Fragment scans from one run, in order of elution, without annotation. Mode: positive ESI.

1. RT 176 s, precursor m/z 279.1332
x = { 99.0420, 105.0701, 144.0853, 145.0641, 151.0755, 159.0840, 170.0684, 223.0784, 224.0776, 225.0516, 233.0840, 237.9806, 238.0978, 241.0453, 243.1130, 251.0955, 267.0862, 279.1328 };
intensity = { 170, 129, 140, 146, 114, 103, 103, 188, 243, 155, 131, 114, 241, 112, 147, 125, 107, 999 };

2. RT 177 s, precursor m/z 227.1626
x = { 95.0819, 99.0418, 109.1010, 111.0760, 123.0808, 125.0976, 127.0765, 127.1113, 128.1071, 133.1017, 151.1106, 167.1464, 169.1217, 173.1348, 191.1423, 209.1518, 210.1569, 227.1603 };
intensity = { 108, 76, 358, 84, 75, 171, 90, 674, 97, 92, 140, 94, 124, 96, 114, 999, 195, 813 };

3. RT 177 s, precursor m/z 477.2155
x = { 129.0487, 161.0836, 165.0619, 183.1096, 225.0795, 237.0917, 253.2012, 261.1373, 267.1551, 268.1266, 268.1495, 279.1379, 280.1165, 280.1501, 297.1459, 313.1613, 382.1002, 475.3137 };
intensity = { 92, 91, 104, 95, 92, 108, 110, 98, 999, 89, 171, 535, 119, 140, 404, 132, 96, 104 };

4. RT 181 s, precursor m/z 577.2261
x = { 181.1196, 233.0874, 234.0791, 249.1083, 261.0573, 261.0970, 263.1191, 265.1421, 267.1535, 291.1116, 307.1535, 325.1641, 337.1058, 338.1021, 365.1327, 562.1523, 575.2202, 577.2244 };
intensity = { 30, 28, 38, 28, 29, 68, 40, 29, 70, 31, 82, 27, 150, 86, 135, 30, 32, 999 };

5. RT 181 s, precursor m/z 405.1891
x = { 159.0924, 167.0697, 168.0608, 169.0466, 181.0976, 215.0662, 227.0980, 237.1121, 257.2561, 262.0624, 306.1061, 311.0869, 317.0569, 318.1262, 334.1407, 344.2360, 372.1196, 387.1822 };
intensity = { 186, 999, 263, 228, 196, 193, 284, 217, 263, 193, 249, 242, 214, 221, 217, 224, 252, 343 };

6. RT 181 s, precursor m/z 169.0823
x = { 109.0917, 151.0648, 151.1161, 159.9964, 169.0814 };
intensity = { 80, 209, 82, 33, 999 };

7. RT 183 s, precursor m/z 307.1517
x = { 129.0749, 138.0985, 141.0565, 177.0611, 183.0614, 203.0954, 217.1560, 220.1240, 251.1027, 252.1671, 253.0436, 253.0682, 261.0843, 283.0100, 288.9867, 305.1360, 305.2387, 307.1472 };
intensity = { 37, 44, 39, 51, 40, 45, 35, 36, 47, 35, 36, 46, 52, 48, 42, 121, 37, 999 };

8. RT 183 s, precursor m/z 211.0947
x = { 105.0131, 105.0321, 109.0692, 139.0274, 148.0478, 149.0280, 149.0586, 150.0632, 160.0517, 163.0404, 175.0995, 177.0374, 178.0582, 192.0671, 193.0901, 195.0595 };
intensity = { 324, 522, 365, 261, 238, 220, 999, 351, 261, 198, 229, 103, 423, 121, 284, 144 };

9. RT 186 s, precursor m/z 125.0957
x = { 81.0710, 97.0744, 97.0948, 107.0736, 107.0928, 108.0912 };
intensity = { 527, 382, 999, 500, 554, 745 };

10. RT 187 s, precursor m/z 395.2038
x = { 141.0702, 155.0699, 162.0696, 194.0855, 195.1226, 209.0943, 250.1454, 271.1388, 282.0891, 289.0677, 313.1672, 319.1547, 329.1651, 337.0441, 337.0943, 348.1815, 361.1845, 395.1986 };
intensity = { 106, 127, 91, 97, 85, 140, 87, 102, 123, 91, 99, 140, 127, 99, 93, 85, 100, 999 };

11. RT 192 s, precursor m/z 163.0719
x = { 105.0365, 149.0745, 163.0754 };
intensity = { 222, 32, 999 };

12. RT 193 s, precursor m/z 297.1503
x = { 95.0543, 99.0418, 99.0818, 107.0517, 125.0922, 127.0592, 133.0623, 134.0704, 177.0881, 237.1002, 255.2442, 263.1540, 271.1005, 277.1140, 279.1367, 279.1581, 279.2316, 280.1358 };
intensity = { 238, 271, 199, 999, 191, 205, 836, 382, 227, 213, 188, 266, 456, 180, 371, 589, 246, 191 };

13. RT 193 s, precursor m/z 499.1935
x = { 128.1110, 229.0529, 229.1281, 244.1341, 255.1234, 282.1555, 291.1247, 337.1096, 340.1355, 344.0996, 372.0985, 425.1758, 479.1366, 496.2215, 497.1698, 497.2089, 497.2535, 499.1930 };
intensity = { 48, 31, 38, 45, 32, 40, 50, 51, 58, 33, 33, 39, 33, 48, 73, 79, 56, 999 };

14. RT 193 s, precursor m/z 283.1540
x = { 99.1185, 107.0739, 117.0903, 123.1093, 129.0891, 144.1069, 163.1251, 165.0939, 168.1058, 171.0810, 187.1078, 196.9482, 207.0862, 219.1251, 249.1925, 261.0429, 265.2546, 281.1663 };
intensity = { 380, 365, 380, 470, 447, 365, 380, 447, 566, 477, 365, 470, 440, 402, 365, 365, 999, 417 };

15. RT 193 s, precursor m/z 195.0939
x = { 121.1629, 125.0618, 131.0853, 134.0915, 149.0923, 163.0444, 173.9445, 177.1256, 177.1605, 179.1041, 195.0948 };
intensity = { 63, 177, 128, 82, 157, 111, 128, 99, 111, 104, 999 };

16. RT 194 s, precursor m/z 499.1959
x = { 105.0718, 107.0356, 143.1015, 223.0880, 234.0625, 253.1400, 289.1511, 291.0911, 317.1511, 450.1532, 480.2252, 496.2377, 497.0666, 497.0963, 497.1464, 497.1819, 497.2662, 499.1888 };
intensity = { 63, 79, 63, 86, 63, 77, 63, 77, 70, 64, 82, 74, 102, 69, 218, 288, 107, 999 };

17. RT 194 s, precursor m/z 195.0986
x = { 133.0822, 149.0721, 167.1138, 178.0795, 178.7794 };
intensity = { 999, 999, 825, 666, 254 };

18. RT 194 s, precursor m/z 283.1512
x = { 83.0851, 105.0398, 107.0852, 137.1311, 149.0630, 153.1001, 163.0795, 165.0564, 183.0969, 189.1119, 191.0397, 199.1272, 205.9586, 215.0213, 245.2314, 247.2384, 253.0987, 283.1544 };
intensity = { 156, 121, 188, 164, 113, 135, 115, 107, 105, 113, 107, 113, 160, 127, 119, 208, 107, 999 };

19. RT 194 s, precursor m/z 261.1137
x = { 98.9754, 163.0319, 178.9953, 179.1072, 184.1424, 185.0472, 191.0041, 192.1597, 197.0142, 227.1490, 243.1129, 243.1638, 245.1294, 257.2392 };
intensity = { 810, 540, 810, 999, 675, 297, 891, 742, 931, 917, 756, 836, 810, 891 };

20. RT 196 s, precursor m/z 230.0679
x = { 100.9895, 105.0333, 106.0371, 123.0471, 149.0241, 149.0577, 150.0311, 150.0615, 160.9891, 161.9934, 178.9979, 197.0089, 207.0550, 212.0770, 212.1014, 215.0213, 225.0637, 230.0666 };
intensity = { 74, 999, 177, 72, 86, 277, 83, 525, 220, 120, 366, 375, 103, 89, 219, 752, 72, 286 };

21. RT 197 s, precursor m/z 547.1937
x = { 233.0777, 337.1029, 338.1052, 339.0988 };
intensity = { 124, 999, 219, 32 };

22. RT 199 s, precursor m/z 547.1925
x = { 233.0776, 337.1047, 338.1064 };
intensity = { 156, 999, 195 };

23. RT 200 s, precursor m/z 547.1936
x = { 233.0736, 234.0836, 337.1041, 338.1049, 339.1031 };
intensity = { 110, 39, 999, 192, 58 };

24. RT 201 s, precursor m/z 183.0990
x = { 97.9746, 101.0639, 109.0660, 112.9921, 113.9619, 119.0866, 120.0851, 125.0655, 154.9884, 159.9699, 161.0509, 167.1346 };
intensity = { 319, 313, 319, 302, 225, 432, 367, 307, 260, 999, 355, 302 };

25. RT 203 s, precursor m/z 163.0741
x = { 105.0359, 122.0351, 145.0648, 163.0731 };
intensity = { 173, 146, 104, 999 };

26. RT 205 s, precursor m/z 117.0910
x = { 89.0586, 117.0881 };
intensity = { 195, 999 };

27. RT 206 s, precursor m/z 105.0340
x = { 95.0586, 105.0346 };
intensity = { 25, 999 };

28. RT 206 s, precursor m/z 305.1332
x = { 99.0476, 105.0345, 107.0879, 114.0475, 149.0373, 161.1315, 169.1229, 174.1011, 179.1443, 197.0465, 221.1425, 235.0965, 265.0905, 269.1423, 273.1178, 285.1997, 286.1074, 303.2221 };
intensity = { 486, 999, 729, 796, 729, 581, 837, 837, 715, 594, 648, 688, 715, 500, 513, 553, 594, 932 };

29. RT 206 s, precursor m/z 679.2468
x = { 335.1805, 337.1035, 338.0689, 338.1054, 343.1116, 351.1954, 365.0562, 365.1322, 365.1930, 366.1441, 367.1312, 367.2034 };
intensity = { 33, 468, 36, 95, 31, 34, 55, 999, 52, 247, 37, 53 };

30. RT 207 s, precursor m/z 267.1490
x = { 109.0986, 126.1025, 135.1183, 151.0715, 159.0547, 189.1425, 192.1749, 197.0128, 232.1348, 235.0821, 236.7342, 237.1409, 238.1398, 247.1098, 250.1523, 257.0864, 265.1430, 267.1529 };
intensity = { 113, 155, 117, 75, 124, 136, 138, 75, 108, 66, 122, 101, 106, 115, 54, 117, 131, 999 };

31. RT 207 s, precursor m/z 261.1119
x = { 115.0782, 151.1123, 158.9374, 161.1361, 189.0735, 189.1068, 201.0454, 207.1034, 216.0489, 226.1437, 236.0730, 244.1612, 252.0660, 259.1120 };
intensity = { 999, 104, 341, 326, 444, 81, 266, 348, 407, 459, 289, 422, 488, 259 };

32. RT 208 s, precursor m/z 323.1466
x = { 93.0739, 95.0884, 105.0358, 135.0851, 141.0906, 177.1570, 179.0987, 203.0706, 205.0722, 283.2530, 287.1575, 294.1702, 305.1792, 306.2035, 307.1456, 307.1871, 321.1636, 323.1480 };
intensity = { 68, 106, 120, 63, 71, 58, 57, 68, 61, 59, 69, 72, 80, 61, 58, 118, 75, 999 };

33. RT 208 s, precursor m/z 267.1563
x = { 123.0783, 136.0633, 139.1123, 148.0105, 149.0542, 181.0815, 190.0833, 207.0969, 208.1501, 221.1236, 231.1201, 240.1645, 243.0621, 247.0201, 249.1428, 249.1936 };
intensity = { 599, 533, 566, 200, 744, 444, 200, 388, 466, 300, 466, 599, 599, 466, 999, 588 };

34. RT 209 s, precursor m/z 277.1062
x = { 93.0591, 133.0346, 133.1006, 137.1010, 149.0921, 155.0835, 168.0746, 178.1205, 201.1585, 235.1315, 238.9964, 241.1042, 258.1057, 267.0492, 277.1090 };
intensity = { 176, 61, 217, 146, 146, 190, 135, 156, 146, 163, 152, 156, 122, 146, 999 };

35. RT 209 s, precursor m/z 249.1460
x = { 131.0938, 159.0951, 175.0579, 175.1156, 191.0234, 205.1521, 217.1517, 229.0720, 231.1320, 247.1857, 247.2603, 249.1427 };
intensity = { 171, 22, 60, 44, 76, 41, 46, 45, 34, 15, 20, 999 };

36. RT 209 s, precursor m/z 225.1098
x = { 91.0514, 111.0577, 119.0836, 129.0461, 133.0725, 133.0961, 153.0922, 161.1014, 162.1054, 170.0151, 171.0821, 179.1086, 189.0865, 190.0888, 197.0987, 207.0929, 208.0899, 225.1069 };
intensity = { 31, 41, 40, 52, 40, 31, 33, 28, 47, 33, 63, 60, 107, 30, 33, 49, 40, 999 };

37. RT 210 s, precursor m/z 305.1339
x = { 99.0759, 109.1048, 111.0717, 127.0795, 142.0309, 164.1030, 181.0112, 247.1420, 259.1344, 267.0488, 267.1693, 277.1035, 287.0818, 287.1819, 288.0878, 296.0337, 303.1650, 305.1344 };
intensity = { 90, 70, 80, 88, 120, 81, 96, 68, 84, 80, 67, 67, 63, 63, 64, 84, 67, 999 };

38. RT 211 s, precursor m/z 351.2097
x = { 128.0629, 148.1090, 185.0523, 224.1081, 232.1507, 277.0780, 283.0043, 309.1335, 313.1031, 315.1738, 316.2068, 329.1913, 329.9974, 333.2040, 333.3012, 349.1458, 349.2025, 351.2127 };
intensity = { 78, 97, 66, 59, 65, 69, 68, 55, 57, 69, 63, 87, 57, 65, 57, 77, 431, 999 };

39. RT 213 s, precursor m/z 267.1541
x = { 85.1021, 109.0713, 109.1005, 123.0370, 133.0470, 137.0960, 170.0462, 183.0973, 186.1435, 191.0445, 201.1692, 207.1095, 213.1415, 217.0726, 238.0984, 239.1363, 245.0521, 267.1538 };
intensity = { 87, 114, 79, 76, 98, 87, 92, 85, 78, 100, 128, 81, 78, 103, 88, 87, 97, 999 };

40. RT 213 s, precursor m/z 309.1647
x = { 125.1017, 139.1591, 146.0983, 151.0744, 205.0366, 210.1490, 217.1601, 225.1148, 231.1657, 263.0826, 289.1917, 291.1402, 291.2017, 293.1598, 293.2121, 307.1198, 307.1747, 309.1689 };
intensity = { 119, 112, 108, 101, 104, 155, 121, 132, 134, 112, 110, 123, 125, 110, 252, 151, 155, 999 };

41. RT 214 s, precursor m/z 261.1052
x = { 95.0855, 97.1016, 134.0957, 144.0880, 152.1316, 173.0831, 194.1235, 197.0787, 199.0688, 206.1613, 212.1636, 215.1276, 219.0349, 225.1437, 241.0449, 243.1188, 244.2025, 245.0578 };
intensity = { 316, 553, 237, 339, 172, 269, 246, 218, 228, 214, 190, 999, 256, 492, 348, 307, 223, 195 };

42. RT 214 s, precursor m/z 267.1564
x = { 95.0487, 95.0838, 101.0248, 149.0553, 151.0732, 157.0585, 161.1227, 167.1031, 186.9947, 191.1050, 192.1349, 207.1843, 221.0066, 231.0938, 231.1266, 261.1065, 263.0851, 267.1554 };
intensity = { 119, 125, 96, 83, 79, 131, 92, 96, 113, 113, 98, 113, 142, 102, 83, 81, 98, 999 };

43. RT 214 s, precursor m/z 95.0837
x = { 95.0849 };
intensity = { 999 };

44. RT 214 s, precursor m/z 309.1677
x = { 99.0713, 105.0321, 107.0512, 127.0726, 159.1230, 163.0766, 167.1036, 173.0896, 189.1289, 215.1361, 249.1457, 273.1409, 291.1748, 293.2032, 294.1360, 307.1457, 307.1725, 309.1637 };
intensity = { 128, 78, 90, 98, 149, 89, 117, 73, 84, 87, 209, 87, 130, 120, 78, 193, 109, 999 };

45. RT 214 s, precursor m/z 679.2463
x = { 337.1006, 337.1943, 338.1022, 365.0594, 365.1338, 366.1406, 367.1219 };
intensity = { 490, 36, 111, 48, 999, 266, 30 };

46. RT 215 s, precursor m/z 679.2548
x = { 169.0772, 337.1028, 338.1097, 339.1071, 363.1757, 364.1789, 365.0390, 365.1348, 365.1923, 366.0887, 366.1368, 367.1387, 367.2133, 633.2277 };
intensity = { 32, 635, 146, 33, 42, 35, 32, 999, 80, 31, 272, 51, 56, 37 };

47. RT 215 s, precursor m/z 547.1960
x = { 112.0764, 211.0739, 233.0768, 287.0982, 307.0905, 308.0966, 315.1995, 336.9086, 337.0165, 337.1010, 337.2050, 338.1084, 348.1411, 349.2056, 401.1151, 453.9542, 512.2310 };
intensity = { 37, 34, 166, 35, 34, 37, 34, 65, 32, 999, 46, 260, 31, 44, 39, 31, 33 };

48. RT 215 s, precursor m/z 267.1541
x = { 113.0280, 121.1057, 123.1181, 159.0685, 165.1251, 169.0765, 173.1223, 175.0963, 205.1904, 231.1152, 239.1428, 245.0569, 249.1526, 250.1235, 251.0998, 251.1461, 265.1423, 267.1540 };
intensity = { 135, 114, 187, 77, 91, 70, 80, 58, 112, 72, 107, 93, 208, 117, 110, 107, 86, 999 };

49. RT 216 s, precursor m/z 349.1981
x = { 81.0670, 108.0760, 113.0415, 158.9628, 160.1173, 205.0814, 207.1164, 209.0684, 215.0170, 218.0030, 227.1512, 249.1327, 283.1673, 332.1511, 332.2164, 333.2046, 347.1735, 349.1955 };
intensity = { 49, 50, 45, 49, 44, 67, 76, 53, 57, 45, 52, 46, 52, 55, 48, 85, 75, 999 };

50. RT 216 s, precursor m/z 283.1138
x = { 105.0311, 107.0469, 136.0407, 149.0497, 155.1031, 166.9832, 171.1188, 171.1348, 174.1011, 186.1599, 189.1266, 223.1083, 239.1052, 264.1242, 265.1400, 265.2520, 267.1413, 281.1759 };
intensity = { 271, 999, 280, 258, 306, 315, 306, 298, 284, 338, 417, 280, 284, 355, 883, 417, 284, 333 };

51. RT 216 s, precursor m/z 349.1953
x = { 108.0782, 112.0899, 113.0521, 125.0964, 143.1206, 145.0747, 161.0677, 183.0929, 211.0703, 251.1329, 273.0862, 295.1473, 295.1906, 331.1777, 333.1532, 347.1417, 347.1842, 349.1927 };
intensity = { 66, 58, 66, 58, 66, 56, 54, 79, 63, 48, 55, 56, 49, 64, 63, 92, 52, 999 };

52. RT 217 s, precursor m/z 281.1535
x = { 107.0456, 109.0959, 135.1249, 159.0591, 164.0781, 168.0641, 183.0865, 197.0264, 197.0607, 197.0921, 205.1965, 211.0692, 212.0775, 223.1394, 225.0825, 225.0975, 235.1097, 260.0350 };
intensity = { 561, 252, 268, 240, 248, 240, 240, 244, 569, 280, 252, 999, 589, 443, 256, 296, 248, 296 };

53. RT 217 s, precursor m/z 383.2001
x = { 99.0371, 107.0530, 123.0413, 175.1504, 209.1213, 210.0798, 221.1180, 229.1064, 250.0350, 278.9937, 285.0398, 317.1906, 329.1710, 347.1850, 363.2175, 381.1838, 381.2154, 383.1998 };
intensity = { 175, 266, 228, 175, 238, 298, 238, 172, 182, 217, 172, 193, 175, 165, 179, 494, 670, 999 };

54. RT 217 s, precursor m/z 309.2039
x = { 107.0843, 128.0514, 130.9855, 155.1064, 165.0905, 167.1429, 172.0736, 177.0400, 187.0978, 193.0953, 237.1695, 251.1364, 273.1131, 273.1547, 275.1732, 291.1963, 293.1839, 307.1555 };
intensity = { 340, 383, 345, 351, 345, 330, 340, 282, 282, 282, 282, 282, 388, 292, 452, 686, 377, 999 };

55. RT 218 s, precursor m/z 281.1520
x = { 95.0159, 165.0773, 170.0381, 182.0642, 184.0903, 191.0571, 193.1009, 207.0775, 211.0183, 211.0743, 212.0857, 213.0816, 213.1028, 221.1108, 227.1065, 251.1641, 265.2553, 279.1483 };
intensity = { 190, 288, 223, 223, 186, 186, 196, 183, 193, 999, 383, 207, 207, 274, 274, 193, 410, 254 };

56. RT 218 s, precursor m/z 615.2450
x = { 149.0626, 193.0889, 196.1330, 211.0754, 221.1281, 227.0666, 283.1776, 303.1121, 307.0984, 322.0538, 335.1529, 335.2231, 337.0602, 337.1111, 411.2310, 415.2069, 613.3630, 615.2455 };
intensity = { 41, 55, 45, 44, 50, 42, 46, 47, 40, 46, 54, 50, 42, 310, 49, 54, 62, 999 };

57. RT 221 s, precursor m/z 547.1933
x = { 131.9703, 167.0736, 233.0727, 234.0858, 249.1189, 256.0349, 269.1016, 301.0932, 311.1854, 314.1986, 333.1757, 335.1814, 337.0007, 337.0435, 337.1045, 338.0762, 338.1052, 345.1957 };
intensity = { 35, 49, 175, 38, 56, 36, 41, 43, 36, 42, 45, 36, 46, 122, 999, 150, 335, 37 };

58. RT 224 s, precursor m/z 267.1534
x = { 105.0658, 109.0974, 120.9163, 169.0973, 191.1466, 196.9640, 206.1911, 219.1302, 223.1553, 238.1807, 250.1546, 250.1995, 251.1378, 251.1871, 256.0684, 263.0837, 265.1700, 267.1557 };
intensity = { 115, 115, 171, 151, 110, 147, 123, 110, 143, 132, 110, 112, 138, 110, 180, 106, 71, 999 };

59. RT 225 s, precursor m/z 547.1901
x = { 229.9294, 233.0559, 233.0828, 234.0775, 239.1152, 265.0856, 293.1201, 335.1863, 336.1493, 336.2055, 336.9972, 337.1042, 338.0684, 338.0995, 352.2042, 384.1210, 495.2111, 545.2614 };
intensity = { 40, 70, 182, 60, 35, 43, 39, 120, 41, 39, 53, 999, 98, 238, 40, 37, 41, 37 };

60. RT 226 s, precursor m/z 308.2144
x = { 133.0605, 168.0778, 171.1047, 179.1158, 181.0487, 199.1019, 203.0913, 241.0483, 245.0277, 249.1356, 262.1853, 273.0690, 285.0439, 289.1427, 289.1728, 290.2193, 291.2136, 292.2016 };
intensity = { 485, 425, 781, 455, 425, 564, 564, 673, 564, 623, 752, 435, 406, 475, 465, 999, 910, 554 };

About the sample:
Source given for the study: environmental samples
MS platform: maXis
This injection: setting: temperate forest facility; material: soil swab near human cadaver; method: reverse phase C18, positive ESI, maXis II; treatment: cadaver decomposition
Study: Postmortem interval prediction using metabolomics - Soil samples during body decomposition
